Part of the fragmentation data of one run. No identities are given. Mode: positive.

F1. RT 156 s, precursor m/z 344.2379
89.062; 100
133.089; 84
163.081; 65
105.036; 54
177.117; 21
327.211; 14
164.085; 7
283.181; 5
90.065; 4
328.220; 4
107.073; 4
134.093; 4
106.039; 4
95.052; 3
246.055; 3
185.088; 3

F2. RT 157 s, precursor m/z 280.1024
124.090; 100
204.050; 62
108.047; 59
156.016; 49
92.052; 36
213.120; 18
186.038; 14
122.075; 8
125.093; 8
110.063; 6
205.052; 5
95.063; 5
109.051; 4
125.076; 4
93.057; 4
123.082; 4
157.019; 4

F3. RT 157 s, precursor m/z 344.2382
89.062; 100
133.090; 88
105.036; 78
163.081; 70
177.118; 28
327.214; 13
134.092; 7
186.153; 7
328.218; 6
283.184; 5
164.083; 5
239.155; 5
221.143; 5
106.040; 4
198.062; 4
87.046; 4
107.071; 4
211.152; 3

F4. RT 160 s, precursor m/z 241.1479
126.058; 100
241.148; 32
105.038; 11
126.131; 10
172.138; 10
111.034; 7
163.082; 7
125.072; 6
79.055; 4
239.178; 4
131.089; 4
119.087; 4
121.067; 3
163.113; 3
197.016; 3
133.104; 3
128.064; 3

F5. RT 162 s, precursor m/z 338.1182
338.119; 100
149.017; 36
195.037; 33
105.035; 28
132.084; 24
93.070; 22
192.072; 22
120.085; 20
101.065; 20

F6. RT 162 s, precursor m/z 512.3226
197.134; 100
169.139; 82
217.124; 66
296.206; 18
198.137; 11
337.115; 11
316.197; 10
218.126; 9
170.141; 8
297.211; 7
512.322; 7
233.086; 6
70.068; 6
126.059; 5
281.147; 4
217.080; 4
338.125; 4
301.089; 4

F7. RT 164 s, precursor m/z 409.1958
409.196; 100
169.138; 44
197.134; 32
391.205; 10
229.126; 7
70.067; 7
203.058; 6
215.146; 6
296.205; 6
116.074; 6
323.127; 5
407.199; 4
124.042; 3
341.138; 2
147.122; 2
98.979; 2
109.031; 2
305.114; 2

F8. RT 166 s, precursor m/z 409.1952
169.138; 100
409.197; 77
197.134; 76
116.073; 23
391.205; 16
124.043; 16
229.125; 13
70.067; 12
215.145; 11
203.057; 8
268.089; 8
296.209; 7
106.032; 6
198.138; 5
407.196; 5
170.140; 5
276.154; 4
149.067; 4

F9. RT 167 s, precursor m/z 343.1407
163.080; 100
105.037; 96
343.140; 92
213.072; 15
164.083; 12
341.209; 9
325.126; 8
106.042; 7
155.083; 4
181.055; 3
269.065; 3

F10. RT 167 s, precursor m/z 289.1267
167.086; 100
109.079; 27
139.091; 19
168.090; 10
121.079; 7
141.104; 6
123.094; 6
97.078; 5
144.069; 4
173.070; 4
172.066; 4
107.052; 3

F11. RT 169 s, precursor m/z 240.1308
126.059; 100
240.131; 36
111.035; 14
105.037; 10
99.047; 7
107.088; 5
127.062; 4
95.053; 4
149.103; 4
135.085; 3
109.066; 3

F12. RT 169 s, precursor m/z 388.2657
133.090; 100
89.062; 96
177.117; 37
371.241; 16
174.118; 13
327.213; 6
283.184; 5
221.144; 4
90.066; 4
87.046; 4
134.094; 4
178.120; 3

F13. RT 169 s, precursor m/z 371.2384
89.062; 100
133.090; 69
177.116; 16
227.064; 7
90.066; 6
205.046; 6
149.062; 6
107.087; 5
87.046; 5
353.223; 5
134.093; 5
369.200; 4
107.075; 4
245.078; 3
351.216; 3
105.037; 3
187.034; 3
89.037; 3

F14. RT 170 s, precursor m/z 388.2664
89.062; 100
133.090; 94
177.118; 28
371.240; 13
134.093; 6
174.117; 5
107.073; 5
87.046; 4
327.213; 4
221.143; 3
283.183; 3

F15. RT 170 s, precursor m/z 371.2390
89.062; 100
133.090; 49
177.118; 14
149.064; 11
369.203; 7
227.067; 6
187.041; 6
99.046; 5
90.064; 4
369.246; 3
117.059; 3
178.098; 3

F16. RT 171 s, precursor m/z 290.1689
244.163; 100
88.042; 91
144.107; 44
202.113; 33
98.099; 29
105.037; 15
245.164; 15
145.053; 14
167.083; 13
73.031; 12
123.119; 10
149.105; 9
99.046; 8
177.072; 8
101.062; 8
152.075; 8
224.170; 8
150.068; 7

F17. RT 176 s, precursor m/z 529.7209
456.690; 100
457.191; 53
396.666; 43
283.160; 36
457.690; 19
397.166; 17
408.158; 16
355.147; 13
126.060; 13
267.166; 13
284.165; 12
448.184; 10
408.662; 10
213.129; 9
130.069; 9
348.136; 9
267.127; 7
339.132; 7

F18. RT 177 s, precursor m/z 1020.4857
874.422; 100
213.131; 100
671.337; 70
875.424; 48
371.205; 43
1020.484; 29
301.140; 28
270.153; 26
504.224; 26
672.336; 25
605.275; 19
662.302; 19
402.192; 13
876.433; 12
441.203; 11
214.134; 11
459.215; 10
204.093; 9

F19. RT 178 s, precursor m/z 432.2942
133.090; 100
89.062; 80
177.118; 35
415.266; 13
221.144; 5
134.095; 4
327.213; 4

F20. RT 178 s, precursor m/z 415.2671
202.114; 100
89.062; 94
133.090; 87
216.130; 60
123.120; 33
145.055; 31
159.070; 22
177.117; 18
102.095; 14
203.118; 13
228.129; 9
81.072; 8
84.082; 7
115.041; 7
90.067; 7
162.081; 6
217.135; 6
239.132; 5

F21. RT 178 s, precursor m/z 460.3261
133.090; 100
415.268; 57
89.063; 51
177.118; 46
231.061; 25
249.072; 25
460.327; 18
247.093; 17
213.051; 16
287.088; 12
305.101; 11
221.148; 9
265.177; 8
359.149; 8
203.078; 7
149.065; 7
439.221; 7
357.135; 7

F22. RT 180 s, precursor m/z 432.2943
89.062; 100
133.090; 100
177.118; 30
415.266; 14
134.094; 6
90.065; 6
87.046; 5
221.146; 5
371.239; 3
249.073; 3
107.074; 3

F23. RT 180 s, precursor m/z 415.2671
89.062; 100
133.090; 87
202.114; 53
177.118; 25
123.121; 15
239.129; 15
145.054; 14
413.227; 12
216.131; 12
413.196; 10
231.062; 10
99.048; 9
134.093; 9
249.079; 7
211.107; 7
241.082; 6
159.071; 6
87.046; 6

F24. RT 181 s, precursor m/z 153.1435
153.144; 100
96.071; 92
95.063; 39
109.080; 29
110.088; 8
91.056; 7
79.056; 5
97.075; 5
81.048; 4
83.063; 4
105.071; 3
95.037; 3
95.088; 3

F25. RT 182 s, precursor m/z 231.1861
184.176; 100
166.165; 40
185.179; 16
156.181; 8
95.088; 5
167.169; 4
82.068; 4
164.148; 3

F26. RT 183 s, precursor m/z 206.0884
130.069; 100
118.069; 61
170.066; 25
132.084; 19
143.078; 19
146.064; 17
131.075; 16
117.061; 15
142.070; 13
144.085; 13
115.057; 12
160.082; 10
188.076; 7
91.057; 5

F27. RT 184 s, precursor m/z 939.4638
793.400; 100
590.316; 51
794.399; 50
363.177; 48
204.094; 36
414.226; 35
431.230; 33
617.310; 23
228.142; 22
573.286; 22
159.097; 20
498.258; 19
591.314; 19
593.204; 18
288.147; 18
718.370; 18
515.279; 14
574.289; 13

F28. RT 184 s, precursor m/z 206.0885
130.069; 100
118.068; 59
170.066; 24
143.077; 19
132.085; 18
146.066; 17
115.058; 15
144.086; 14
131.076; 13
142.070; 13
117.062; 10
160.082; 8
188.076; 7
91.056; 6
171.070; 3
119.072; 3

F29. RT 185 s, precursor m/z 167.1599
110.087; 100
167.160; 83
95.064; 20
109.056; 13
123.097; 12
84.963; 10
143.073; 8
130.070; 8
109.078; 6
91.057; 6
124.103; 6
132.087; 5
97.077; 5
70.066; 5
111.089; 4
95.088; 4
133.023; 4
79.055; 4

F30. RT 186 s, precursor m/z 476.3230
133.090; 100
89.062; 78
177.118; 33
459.296; 14
134.094; 7
87.047; 5
221.147; 5
178.122; 4
460.299; 4
90.066; 4
131.074; 3

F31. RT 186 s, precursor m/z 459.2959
89.062; 100
133.090; 94
177.118; 21
134.094; 8
90.066; 7
87.047; 7
221.144; 4

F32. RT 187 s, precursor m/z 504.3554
133.090; 100
177.117; 63
89.062; 55
459.297; 42
131.054; 36
504.353; 34
181.058; 25
221.144; 15
267.167; 15
337.117; 14
134.093; 14
460.303; 13
265.150; 11
317.147; 10
261.117; 9
163.081; 8
415.269; 8
309.202; 7

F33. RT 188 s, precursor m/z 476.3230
133.090; 100
89.062; 94
177.118; 28
260.122; 14
459.296; 13
181.054; 9
233.088; 9
267.166; 9
87.048; 8
134.094; 7
103.042; 6
249.081; 6
203.064; 6
216.130; 5
90.067; 5
265.149; 5
261.126; 5
251.134; 4

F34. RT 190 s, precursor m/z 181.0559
123.072; 100
94.067; 17
125.051; 17
123.012; 12
136.083; 10
137.028; 8
110.039; 8
138.034; 7
105.050; 5
122.088; 5
153.061; 5
124.078; 5
181.055; 5
96.047; 4
107.088; 4
95.074; 4
81.073; 4
121.043; 4

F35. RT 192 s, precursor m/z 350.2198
202.115; 100
145.055; 53
216.131; 50
143.100; 41
123.121; 38
159.069; 17
115.044; 12
102.095; 12
153.061; 12
99.048; 9
348.222; 9
228.127; 9
324.230; 8
304.165; 8
93.038; 8
215.029; 8
156.107; 7
84.084; 7

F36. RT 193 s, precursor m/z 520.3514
133.091; 100
89.062; 77
177.119; 38
503.323; 18
134.094; 7
221.146; 7
87.048; 7
504.327; 5
178.122; 5
131.075; 4
175.103; 4
90.067; 3
107.074; 3

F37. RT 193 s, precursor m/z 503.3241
89.063; 100
133.090; 96
177.120; 25
134.094; 10
87.048; 9
131.074; 5
90.067; 5
178.122; 5
267.167; 5
265.150; 4
251.134; 3
221.147; 3
271.141; 3
503.323; 3

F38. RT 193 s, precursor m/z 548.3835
337.116; 100
133.091; 78
548.383; 43
177.119; 42
503.325; 40
268.092; 40
89.062; 30
124.043; 24
338.119; 23
233.087; 17
286.101; 12
307.162; 12
477.697; 11
250.083; 10
504.327; 10
323.156; 10
221.146; 9
265.158; 9

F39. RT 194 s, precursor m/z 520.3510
133.091; 100
89.062; 93
177.118; 39
503.326; 18
337.115; 12
293.148; 9
221.145; 8
281.145; 8
134.093; 8
181.056; 7
175.102; 7
265.148; 7
178.121; 6
131.074; 6
267.168; 6
279.168; 6
416.203; 6
249.120; 5

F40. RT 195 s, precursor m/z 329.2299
155.112; 100
149.065; 65
329.229; 53
175.125; 53
158.098; 28
105.037; 21
95.088; 19
137.100; 15
116.074; 15
109.105; 15
156.115; 8
130.103; 8
70.068; 7
270.180; 7
112.091; 5
119.090; 5
115.090; 5
312.204; 4

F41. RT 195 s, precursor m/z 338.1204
249.121; 100
167.076; 63
98.978; 51
159.002; 40
187.082; 35
219.106; 33
110.979; 28
247.058; 28
159.088; 26
123.086; 25
189.099; 24
205.089; 24
149.065; 23
128.989; 23
189.015; 21
210.061; 20
105.037; 19
177.144; 19

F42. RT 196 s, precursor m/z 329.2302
149.065; 100
155.112; 80
329.230; 47
175.126; 38
105.037; 34
95.089; 22
158.098; 22
137.064; 19
116.074; 16
137.102; 16
151.081; 15
109.105; 15
167.089; 12
227.115; 12
112.090; 10
130.101; 9
285.124; 8
156.116; 8

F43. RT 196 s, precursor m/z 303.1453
181.104; 100
135.096; 48
109.080; 27
181.056; 17
182.108; 8
136.101; 7
136.065; 6
111.095; 6
237.039; 5
153.109; 4
108.072; 4
123.096; 4
137.065; 4

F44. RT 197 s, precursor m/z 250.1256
159.087; 100
129.074; 94
157.070; 64
170.079; 58
204.085; 58
128.066; 56
203.077; 55
141.074; 52
144.062; 49
131.091; 45
187.082; 43
171.086; 37
142.082; 35
145.070; 33
189.062; 32
158.077; 31
115.058; 27
161.101; 25

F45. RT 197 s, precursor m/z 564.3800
133.091; 100
89.063; 59
177.119; 43
547.353; 22
221.147; 9
134.093; 9
548.357; 6
337.118; 5
131.075; 5
87.047; 5
564.378; 5
175.103; 5
265.172; 4
178.122; 3

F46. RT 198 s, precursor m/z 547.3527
133.091; 100
89.063; 72
177.118; 38
337.117; 24
545.217; 11
134.094; 7
87.047; 6
307.161; 6
181.055; 5
221.145; 5
249.122; 5
338.122; 4
175.105; 4
131.075; 4
107.075; 4
267.167; 3
233.086; 3

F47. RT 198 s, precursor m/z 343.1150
181.056; 100
163.081; 30
105.037; 27
130.127; 10
182.060; 8
140.052; 8
153.060; 5
171.072; 4
155.078; 4
341.210; 4
97.032; 3
225.119; 3

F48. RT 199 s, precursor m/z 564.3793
133.090; 100
89.063; 71
177.119; 42
547.354; 20
267.165; 12
213.132; 12
221.147; 10
337.115; 10
249.121; 9
548.359; 6
323.160; 6
204.093; 5
134.095; 5
564.379; 5
319.118; 5
307.164; 5
159.098; 5
131.074; 4

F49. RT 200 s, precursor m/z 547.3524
267.167; 100
319.119; 66
307.162; 64
89.062; 62
337.119; 58
133.092; 57
301.107; 19
263.088; 19
177.120; 18
545.280; 16
181.056; 15
338.121; 15
233.094; 14
301.137; 14
268.171; 12
285.143; 11
265.150; 11
320.121; 11

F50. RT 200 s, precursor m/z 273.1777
273.178; 100
105.036; 18
128.112; 11
210.193; 9
151.079; 8
258.144; 6
107.089; 5
197.022; 5
215.033; 5
84.083; 4
158.067; 4
93.073; 4
141.095; 4
259.129; 4
135.081; 3
151.048; 3
165.062; 3
149.102; 3

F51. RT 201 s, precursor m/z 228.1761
109.105; 100
123.085; 76
151.117; 71
107.090; 45
133.105; 41
97.068; 36
95.089; 32
105.074; 31
105.037; 29
121.105; 28
91.057; 25
149.138; 25
85.068; 24
81.073; 24
109.070; 23
93.072; 23
215.030; 23
95.052; 19

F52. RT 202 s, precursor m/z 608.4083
133.091; 100
89.063; 53
177.119; 43
267.167; 40
591.380; 23
221.147; 10
608.407; 8
134.094; 7
592.385; 7
365.151; 6
87.047; 6
131.075; 6
268.172; 5
178.122; 5
175.104; 4
265.173; 3

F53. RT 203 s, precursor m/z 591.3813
133.091; 100
89.063; 67
177.119; 35
275.100; 9
267.167; 8
87.047; 7
134.095; 5
175.104; 5
178.122; 5
131.076; 5
351.190; 4
301.143; 4
221.147; 3
90.066; 3
337.120; 3

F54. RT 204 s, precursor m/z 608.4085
267.167; 100
133.091; 82
89.063; 50
177.119; 32
591.382; 16
365.151; 12
268.170; 11
134.095; 7
87.047; 6
221.144; 6
608.412; 5
301.142; 4
367.226; 4
175.104; 4
366.153; 3
592.383; 3
365.207; 3

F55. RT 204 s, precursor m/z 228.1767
151.118; 100
123.085; 87
109.105; 86
133.106; 45
107.090; 43
95.089; 37
105.074; 36
149.138; 34
97.068; 31
109.069; 30
93.073; 30
121.106; 29
125.100; 24
99.048; 20
123.122; 18
91.057; 18
119.089; 17
131.090; 17

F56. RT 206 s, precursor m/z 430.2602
216.132; 100
159.072; 34
123.121; 20
115.042; 16
430.261; 10
217.135; 9
99.048; 7
102.094; 6
242.149; 6
301.143; 5
176.100; 4
247.093; 4

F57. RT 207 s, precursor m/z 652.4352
133.091; 100
337.117; 89
89.063; 62
177.119; 49
635.409; 23
338.120; 17
652.435; 14
221.147; 10
636.413; 8
134.094; 7
175.103; 5
87.047; 4
178.122; 4
131.075; 4
265.172; 4
309.201; 3

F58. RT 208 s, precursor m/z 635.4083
133.091; 100
89.063; 72
177.120; 34
321.143; 20
337.120; 15
87.046; 10
323.158; 9
131.076; 8
635.408; 8
134.096; 7
322.144; 6
90.067; 5
221.147; 5
338.121; 5
291.134; 5
175.103; 5
107.074; 4
178.124; 4

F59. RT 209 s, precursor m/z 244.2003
198.193; 100
130.127; 34
180.182; 30
199.197; 12
95.088; 10
142.129; 8
170.198; 6
178.165; 6
86.100; 5
70.070; 4
93.076; 4
85.090; 4
105.072; 3
215.032; 3
94.067; 3
119.091; 3
156.142; 3
207.146; 3

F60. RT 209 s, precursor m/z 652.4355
337.117; 100
338.120; 16
133.091; 15
89.063; 9
177.120; 7
635.409; 3

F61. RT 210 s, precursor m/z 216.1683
156.144; 100
128.066; 21
100.116; 21
156.064; 17
84.048; 14
157.148; 14
86.063; 14
216.167; 14
116.076; 10
126.132; 10
105.038; 8
128.145; 8
198.157; 8
83.089; 7
98.100; 6
112.115; 6
99.048; 6
107.056; 5

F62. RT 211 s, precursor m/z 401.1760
211.102; 100
272.162; 84
383.178; 18
167.078; 15
229.102; 12
263.092; 11
212.106; 11
247.111; 10
231.097; 9
249.102; 9
217.095; 8
337.173; 8
315.097; 8
399.199; 7
245.079; 7
149.067; 7
355.184; 6
373.203; 6

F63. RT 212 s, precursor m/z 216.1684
156.144; 100
216.168; 41
100.116; 32
86.063; 20
126.132; 17
198.156; 16
128.148; 15
84.048; 14
116.075; 12
188.172; 12
138.133; 11
82.069; 11
87.047; 9
70.067; 8
157.149; 8
197.020; 8
105.037; 8
168.145; 7

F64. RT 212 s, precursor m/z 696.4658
133.091; 100
89.063; 52
177.119; 47
679.438; 26
696.467; 19
221.148; 10
680.442; 8
131.075; 8
87.046; 7
511.240; 6
134.095; 5
175.104; 5
549.178; 5
178.124; 5
309.203; 4
353.231; 3
117.096; 3

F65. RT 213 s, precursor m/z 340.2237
105.038; 100
163.082; 86
89.063; 39
181.057; 19
338.121; 18
133.092; 16
267.168; 16
73.030; 11
321.226; 10
253.167; 10
235.155; 10
149.067; 9
162.075; 9
164.085; 9
281.194; 8
325.228; 8
211.116; 8
227.068; 8

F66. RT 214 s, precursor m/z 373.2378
135.122; 100
109.105; 80
193.167; 79
211.178; 71
175.155; 46
137.102; 42
151.154; 30
133.107; 27
119.090; 14
151.118; 14
107.089; 14
95.089; 14
123.085; 13
149.138; 13
123.122; 12
194.170; 10
153.134; 9
121.106; 9

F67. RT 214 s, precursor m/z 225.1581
207.147; 100
98.979; 68
123.085; 66
149.101; 54
116.990; 41
137.102; 31
109.105; 26
99.049; 24
177.014; 22
136.118; 22
107.088; 22
121.070; 21
159.003; 21
135.001; 21
167.068; 20
109.069; 19
95.089; 19
121.106; 19

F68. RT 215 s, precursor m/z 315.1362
149.066; 100
105.038; 37
107.053; 20
150.069; 10
133.070; 7
106.041; 4
147.087; 4

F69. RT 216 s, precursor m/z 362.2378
163.082; 100
89.064; 94
105.037; 63
133.092; 48
107.053; 38
73.032; 32
124.086; 18
58.046; 15
80.057; 15
102.073; 13
87.048; 12
177.014; 11
163.117; 11
164.083; 10
292.146; 10
291.104; 9
177.118; 9
149.069; 8

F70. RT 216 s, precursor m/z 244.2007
198.193; 100
142.128; 27
156.144; 17
199.198; 9
95.088; 8
114.131; 6
124.116; 6
180.180; 5
86.099; 5
138.133; 4
128.148; 3

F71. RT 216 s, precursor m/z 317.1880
107.053; 100
149.066; 55
133.070; 26
105.037; 21
147.086; 10
187.119; 8
145.070; 8
108.056; 7
161.102; 4
150.068; 4
121.069; 4

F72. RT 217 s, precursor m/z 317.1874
107.053; 100
149.066; 85
105.037; 32
133.070; 25
147.086; 12
150.069; 10
108.056; 8
145.070; 6
187.119; 6
121.069; 4
105.074; 4
161.101; 4
131.054; 3

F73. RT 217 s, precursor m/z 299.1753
107.053; 100
149.065; 33
131.054; 23
211.083; 14
133.070; 13
237.101; 12
147.085; 9
209.125; 7
297.230; 7
108.056; 7
249.158; 7
161.103; 6
279.222; 5
261.136; 5
223.085; 5
212.087; 5
297.182; 5
159.124; 5

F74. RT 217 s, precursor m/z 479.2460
107.053; 100
187.119; 31
133.070; 28
147.086; 15
281.165; 14
108.057; 9
161.104; 8
145.071; 7
149.066; 6
173.066; 6
121.069; 6
477.282; 5
188.124; 4
267.166; 4
282.166; 3

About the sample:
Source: Homo sapiens
Acquired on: maXis
Preparation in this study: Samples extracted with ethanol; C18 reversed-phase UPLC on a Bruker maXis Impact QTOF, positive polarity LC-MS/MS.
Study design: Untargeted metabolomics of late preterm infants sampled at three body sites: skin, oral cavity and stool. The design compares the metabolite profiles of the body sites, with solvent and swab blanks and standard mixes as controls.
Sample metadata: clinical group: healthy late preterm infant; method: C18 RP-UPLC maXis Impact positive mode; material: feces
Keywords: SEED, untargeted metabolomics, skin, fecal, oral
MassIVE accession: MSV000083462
